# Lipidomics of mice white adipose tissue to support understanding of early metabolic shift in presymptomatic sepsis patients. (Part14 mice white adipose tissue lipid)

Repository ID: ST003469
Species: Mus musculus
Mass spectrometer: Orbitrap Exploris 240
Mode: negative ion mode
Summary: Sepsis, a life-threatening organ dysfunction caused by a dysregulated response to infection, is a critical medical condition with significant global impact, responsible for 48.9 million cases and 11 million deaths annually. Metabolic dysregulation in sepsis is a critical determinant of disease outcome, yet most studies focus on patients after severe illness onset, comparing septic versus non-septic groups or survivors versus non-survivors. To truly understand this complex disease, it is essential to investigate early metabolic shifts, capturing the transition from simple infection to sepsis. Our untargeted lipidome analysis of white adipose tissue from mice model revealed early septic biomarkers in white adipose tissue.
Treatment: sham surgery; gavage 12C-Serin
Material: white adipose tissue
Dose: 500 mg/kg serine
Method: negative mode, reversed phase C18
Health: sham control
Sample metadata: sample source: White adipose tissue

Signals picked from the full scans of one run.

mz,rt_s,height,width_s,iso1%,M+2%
412.192,244,2.7e5,5,29,-
667.141,244,2.2e5,4,-,-
504.116,244,2.0e5,5,33,84
402.163,244,2.0e5,5,27,37
421.226,244,1.8e5,5,23,-
668.141,244,1.8e5,4,62,-
519.103,244,1.8e5,4,45,22
495.221,244,1.6e5,5,24,-
294.885,244,1.3e5,21,-,-
445.238,244,1.3e5,5,31,-
442.110,244,1.2e5,5,-,-
743.138,244,1.1e5,4,-,-
207.976,244,1.1e5,56,-,-
744.137,244,1.1e5,5,-,-
464.163,244,1.1e5,4,-,-
384.196,244,1.1e5,5,-,-
223.886,244,1.1e5,7,-,-
650.458,244,9.9e4,3,-,-
745.137,244,9.0e4,4,59,-
203.074,244,7.9e4,8,-,-
740.403,244,7.7e4,4,51,57
721.127,244,5.1e5,5,60,76
448.099,244,4.9e5,5,25,15
748.147,244,3.1e5,5,58,48
685.151,244,2.4e5,5,61,44
225.897,244,2.1e5,56,-,-
468.186,244,1.8e5,5,24,66
821.116,244,1.4e5,3,61,61
849.110,244,1.3e5,4,82,77
283.264,244,9.8e4,5,-,-
474.192,244,9.5e4,5,-,-
757.114,244,9.4e4,7,40,-
491.359,244,8.6e4,5,45,-
312.172,244,8.2e4,7,-,-
239.949,245,2.1e5,40,-,-
445.085,245,8.8e4,9,-,-
655.159,246,4.8e5,6,55,37
731.156,246,1.7e5,3,60,49
778.035,246,8.3e4,7,44,-
774.039,246,2.4e5,7,74,84
755.115,246,1.9e5,7,53,-
924.076,247,9.5e4,5,58,35
242.898,247,8.9e4,55,-,-
470.121,248,3.4e5,5,23,89
431.032,248,1.7e5,3,-,-
521.082,248,1.2e5,4,34,31
474.115,248,1.1e5,5,-,-
803.142,248,9.2e4,7,-,-
720.149,248,8.3e4,3,-,-
808.035,249,5.7e5,5,63,106
510.197,249,5.5e5,5,31,65
546.174,249,5.5e5,4,28,96
828.095,249,4.8e5,5,65,53
297.047,249,2.5e5,9,22,-
550.168,249,1.6e5,4,27,-
520.226,249,1.2e5,4,40,-
593.122,249,1.1e5,9,-,-
719.149,249,9.2e4,6,-,-
745.116,250,1.4e5,3,73,54
768.109,250,3.9e5,3,58,48
762.072,250,2.6e5,4,27,-
313.968,250,1.3e5,40,-,-
772.134,250,1.2e5,5,77,89
844.035,250,1.1e5,3,59,45
798.034,250,7.9e4,5,61,-
738.022,251,4.2e5,4,56,-
711.161,251,1.6e5,4,44,33
756.082,251,1.0e5,4,52,-
771.058,251,9.4e4,4,60,69
1291.264,251,8.3e4,2,103,-
834.004,251,8.1e4,4,55,78
740.020,252,4.8e5,4,54,56
744.048,252,2.2e5,11,63,97
734.018,252,1.4e5,12,55,97
803.104,253,1.2e5,4,77,61
808.037,257,4.3e5,5,58,99
818.066,257,4.2e5,5,72,88
799.141,257,3.8e5,5,63,-
812.033,257,2.3e5,5,-,-
828.095,257,1.4e5,5,67,62
204.974,257,1.1e5,20,-,-
802.140,257,9.6e4,5,40,-
834.005,260,1.4e5,5,65,88
844.036,260,8.6e4,3,65,-
207.837,262,5.7e5,56,-,-
305.936,262,1.2e5,19,-,-
924.037,263,6.1e5,7,71,94
905.113,263,5.7e5,7,79,73
940.088,263,1.7e5,6,45,25
935.066,263,1.1e5,6,-,-
798.127,263,9.8e4,6,-,-
913.014,263,8.9e4,5,-,-
907.975,264,3.7e5,7,-,-
904.981,264,2.7e5,7,-,-
938.089,264,1.4e5,7,88,-
223.839,264,9.9e4,40,-,-
912.014,264,9.4e4,7,-,-
975.967,264,8.4e4,5,69,-
930.058,264,1.3e5,7,76,46
341.049,265,2.3e5,40,16,-
908.111,265,1.8e5,8,46,-
789.144,265,1.6e5,8,-,-
934.066,265,1.3e5,7,-,-
905.978,266,5.9e5,7,66,-
903.980,266,3.9e5,7,-,-
803.105,266,3.0e5,6,76,62
908.975,266,2.1e5,7,57,-
936.065,266,9.1e4,5,-,-
831.113,266,5.5e5,9,80,60
790.144,266,1.3e5,7,57,-
860.066,267,5.4e5,9,82,74
818.066,267,4.0e5,9,-,-
819.067,267,3.3e5,6,-,-
875.142,267,2.9e5,9,88,55
797.126,267,1.8e5,9,-,-
824.144,267,1.2e5,5,81,60
201.071,267,8.9e4,5,-,-
619.786,267,7.8e4,7,-,-
820.064,268,3.4e5,10,59,42
829.095,268,1.2e5,7,69,-
220.814,268,9.9e4,16,-,-
813.032,268,9.6e4,7,-,-
844.009,268,7.9e4,7,-,-
482.811,268,7.8e4,9,-,-
824.003,268,4.3e5,5,63,95
761.997,268,3.4e5,5,65,-
798.097,268,2.8e5,5,-,-
772.026,268,2.6e5,5,48,-
779.047,268,2.5e5,5,-,-
834.033,268,1.9e5,4,48,51
886.013,268,1.7e5,6,69,105
800.101,268,1.5e5,3,53,-
778.967,268,1.4e5,5,53,38
828.095,268,1.3e5,9,-,-
866.052,268,1.1e5,4,51,93
683.135,268,1.1e5,5,-,-
684.135,268,1.1e5,3,68,-
739.010,268,9.9e4,5,-,-
1334.172,268,8.7e4,3,-,-
739.052,268,8.2e4,4,-,-
737.010,268,7.9e4,3,-,-
522.195,268,7.7e4,10,-,-
771.108,268,7.6e4,4,71,-
780.045,269,5.3e5,5,50,53
815.973,269,3.2e5,4,67,43
203.087,269,3.2e5,5,-,-
639.128,269,3.2e5,4,59,35
778.049,269,3.2e5,5,-,-
593.122,269,2.8e5,5,59,38
786.998,269,2.4e5,5,69,89
769.149,269,2.1e5,4,59,41
776.972,269,1.6e5,5,-,-
718.995,269,1.6e5,5,59,109
729.024,269,1.5e5,4,38,59
746.026,269,1.4e5,4,61,64
751.969,269,1.2e5,5,57,-
801.048,269,1.1e5,4,54,75
823.081,269,1.0e5,3,-,-
424.911,269,8.9e4,7,-,-
1332.174,269,7.9e4,3,-,-
693.997,269,7.8e4,7,-,-
714.054,270,3.1e5,5,49,56
813.975,270,2.8e5,5,67,-
722.051,270,1.5e5,4,67,-
953.122,270,1.3e5,3,91,84
695.995,270,1.3e5,5,51,62
203.074,270,1.2e5,7,-,-
1324.146,270,1.1e5,3,76,-
738.005,270,8.0e4,4,-,-
706.023,270,4.2e5,5,50,30
704.025,270,3.6e5,5,59,-
695.130,270,3.3e5,5,70,58
584.169,272,9.6e4,5,-,-
586.165,272,9.6e4,4,40,-
594.197,272,9.0e4,5,-,-
346.177,272,2.8e5,5,20,-
205.840,274,5.5e5,40,-,-
297.869,274,8.1e4,40,-,-
303.939,279,1.7e5,38,-,-
744.047,279,1.0e5,8,70,93
725.121,279,7.8e4,8,54,30
848.058,279,2.2e5,7,70,80
829.134,279,9.2e4,6,66,54
858.087,280,1.7e5,6,70,61
299.866,282,8.5e4,38,-,-
349.944,283,8.4e4,34,-,-
704.025,284,2.3e5,3,54,95
714.055,284,1.8e5,3,50,55
695.130,285,2.1e5,3,54,-
489.829,285,1.2e5,57,-,-
420.841,285,9.8e4,56,-,-
918.168,285,1.9e5,8,-,-
905.061,286,5.0e5,9,62,90
898.079,286,4.8e5,8,48,-
881.061,286,3.6e5,8,-,-
201.071,286,3.1e5,6,-,-
941.146,286,2.3e5,8,91,54
227.493,286,1.8e5,6,-,-
944.067,287,6.0e5,7,-,-
880.060,287,3.5e5,8,-,-
872.185,287,3.4e5,6,-,-
952.096,287,3.0e5,7,89,-
923.142,287,2.9e5,6,78,-
971.101,287,2.6e5,6,-,-
837.175,287,1.9e5,7,-,-
907.111,287,1.8e5,7,-,-
916.090,287,1.4e5,8,-,-
297.047,287,6.3e5,5,-,-
942.068,287,5.2e5,8,-,-
886.113,287,2.3e5,5,-,-
960.071,287,2.3e5,9,-,-
887.114,287,2.2e5,5,-,-
962.070,287,2.1e5,9,51,-
916.188,287,1.9e5,7,-,-
917.086,287,1.4e5,8,-,-
729.177,287,1.3e5,8,-,-
298.047,287,1.2e5,6,-,-
505.123,287,1.1e5,5,-,-
203.074,288,4.2e5,5,-,-
857.116,288,3.0e5,5,79,62
570.846,288,2.5e5,8,-,-
901.120,288,2.4e5,7,-,-
970.100,288,2.3e5,7,-,-
783.188,288,2.2e5,4,-,-
915.190,288,1.9e5,7,-,-
928.063,288,1.8e5,9,-,-
638.833,288,1.7e5,7,-,-
576.863,288,1.5e5,7,-,-
421.226,288,1.0e5,8,-,-
871.184,289,4.1e5,7,-,-
945.066,289,3.9e5,8,63,-
847.086,289,3.6e5,4,55,53
828.196,289,3.2e5,5,-,-
502.859,289,2.0e5,7,-,-
890.173,289,1.6e5,3,77,-
839.173,289,1.5e5,5,-,-
243.053,289,1.3e5,4,-,-
906.110,289,4.9e5,7,-,-
943.069,289,4.4e5,7,-,-
879.157,289,2.5e5,7,-,-
848.161,289,2.3e5,6,-,-
954.096,289,1.9e5,7,-,-
889.049,290,4.6e5,9,-,-
890.091,290,3.6e5,7,84,-
908.059,290,2.9e5,8,71,29
845.165,290,2.4e5,7,66,80
917.169,290,2.1e5,8,-,-
915.090,290,2.0e5,7,-,-
925.141,290,1.9e5,7,-,-
972.099,290,1.9e5,5,-,-
961.072,291,1.5e5,3,-,-
919.032,291,5.6e5,10,-,-
937.092,291,1.2e5,4,-,-
927.066,291,7.8e4,3,-,-
704.026,294,3.3e5,5,49,101
708.021,294,1.1e5,5,44,-
695.995,294,9.5e4,5,52,52
695.130,295,2.4e5,6,60,41
714.054,295,2.2e5,5,50,65
693.997,295,8.5e4,5,66,-
263.889,297,1.4e5,77,-,-
806.136,297,1.5e5,5,79,79
799.141,297,1.3e5,6,51,42
974.020,297,1.1e5,5,75,94
699.095,297,1.1e5,4,45,41
810.035,297,9.2e4,11,-,-
928.982,297,8.2e4,4,55,42
879.036,297,8.1e4,8,74,-
857.132,298,3.9e5,5,65,54
934.066,298,3.2e5,5,70,67
938.090,298,3.0e5,5,85,81
779.116,298,2.7e5,5,72,84
877.113,298,2.5e5,5,-,-
878.116,298,2.3e5,4,-,-
879.116,298,2.1e5,5,48,24
912.017,298,1.5e5,5,78,-
939.012,298,1.2e5,4,60,-
869.010,298,1.2e5,5,69,100
948.119,298,1.1e5,5,92,75
937.014,298,1.1e5,5,79,-
965.989,298,1.0e5,4,71,65
811.035,298,8.3e4,8,56,-
808.036,298,8.2e4,12,62,-
930.058,299,1.8e5,5,75,-
818.066,299,1.4e5,7,72,84
990.026,299,7.8e4,5,-,-
346.018,300,7.6e4,76,-,-
920.032,303,8.1e4,5,75,-
848.058,305,8.9e4,5,60,81
803.105,309,9.2e4,5,63,57
494.106,309,8.8e4,68,32,-
953.122,309,9.1e4,6,67,81
229.921,310,2.3e5,77,-,-
504.135,310,1.1e5,69,-,-
217.866,311,2.9e5,77,-,-
702.030,311,2.6e5,6,53,-
712.059,311,2.5e5,5,71,-
788.074,311,2.5e5,5,-,-
720.078,311,2.3e5,6,60,51
789.075,311,2.3e5,5,-,-
239.949,311,2.2e5,29,-,-
225.897,311,2.2e5,79,-,-
790.072,311,2.1e5,5,53,48
778.044,311,1.6e5,5,52,109
662.083,311,1.6e5,5,61,59
741.079,311,1.1e5,5,-,-
783.041,311,1.0e5,5,61,-
212.911,311,9.6e4,5,-,-
225.799,311,8.6e4,4,-,-
738.135,311,3.6e5,5,69,43
563.129,311,2.8e5,4,54,35
727.033,311,1.9e5,6,61,75
769.148,311,1.4e5,5,67,48
798.100,311,1.1e5,5,60,55
223.839,311,9.5e4,77,-,-
203.082,311,8.9e4,6,-,-
231.871,311,8.6e4,51,-,-
679.046,311,7.6e4,5,55,43
667.135,312,6.1e5,5,53,45
764.036,312,3.9e5,5,61,86
210.950,312,3.9e5,81,-,-
754.008,312,1.8e5,5,60,98
709.182,312,1.8e5,5,36,-
502.138,312,1.7e5,76,36,-
221.889,312,1.5e5,77,-,-
774.065,312,1.4e5,5,57,47
686.060,312,1.3e5,5,52,74
782.041,312,1.2e5,5,-,-
719.080,312,1.1e5,5,-,-
758.004,312,1.1e5,5,-,-
299.866,312,9.1e4,77,-,-
806.084,312,8.5e4,5,62,78
255.822,313,2.0e5,29,-,-
461.116,313,1.2e5,6,41,34
907.114,313,8.6e4,6,-,-
579.161,313,8.1e4,5,56,-
221.842,313,4.5e5,78,-,-
789.144,313,3.9e5,5,76,65
493.242,313,1.9e5,80,-,-
916.006,313,1.9e5,5,62,45
926.043,313,1.2e5,5,51,47
512.166,313,1.0e5,77,35,-
492.109,313,9.8e4,76,-,-
259.816,313,7.7e4,68,-,-
409.311,313,7.7e4,4,-,-
671.099,314,2.0e5,5,58,-
914.009,314,1.6e5,5,76,-
308.908,314,9.9e4,78,-,-
924.036,314,9.3e4,9,76,-
906.115,314,8.9e4,5,-,-
444.106,314,8.8e4,33,-,-
215.868,315,3.9e5,78,-,-
848.040,317,9.8e4,3,-,-
840.008,318,4.5e5,4,42,37
838.010,318,3.8e5,4,65,-
829.115,318,1.7e5,3,59,-
827.982,318,1.7e5,5,56,-
755.115,318,1.5e5,4,55,53
774.039,318,1.1e5,4,77,81
433.871,318,7.7e4,78,-,-
829.980,319,2.2e5,4,49,52
489.829,319,1.2e5,82,-,-
849.040,319,1.1e5,3,-,-
420.841,319,1.0e5,20,-,-
835.033,319,2.2e5,5,49,35
816.141,319,1.7e5,5,69,-
203.074,319,1.6e5,6,-,-
902.113,319,1.3e5,6,-,-
903.980,319,1.1e5,6,70,-
876.038,320,3.8e5,5,63,-
866.008,320,3.3e5,4,59,-
893.008,320,3.2e5,4,43,45
790.145,320,2.9e5,5,80,40
895.082,320,2.4e5,6,-,-
341.049,320,2.4e5,81,-,-
901.038,320,2.1e5,5,65,101
815.141,320,2.0e5,4,-,-
850.038,320,1.2e5,7,57,55
803.122,320,1.1e5,5,-,-
897.021,320,1.0e5,7,-,-
808.037,320,9.8e4,9,-,-
205.988,320,9.2e4,14,-,-
201.071,320,8.8e4,6,-,-
488.827,320,8.2e4,5,-,-
730.178,320,7.9e4,13,-,-
203.087,321,4.3e5,6,-,-
789.144,321,3.3e5,7,-,-
831.113,321,2.5e5,6,68,-
891.009,321,2.2e5,5,80,-
905.977,321,1.6e5,6,80,66
904.114,321,1.4e5,5,-,-
802.122,321,1.3e5,5,-,-
653.088,321,1.3e5,5,57,-
834.111,321,1.1e5,5,-,-
938.046,321,1.1e5,4,54,-
818.066,321,1.0e5,8,73,-
271.921,321,9.9e4,42,-,-
239.903,321,9.9e4,79,-,-
804.120,321,9.6e4,5,-,-
227.894,321,7.6e4,76,-,-
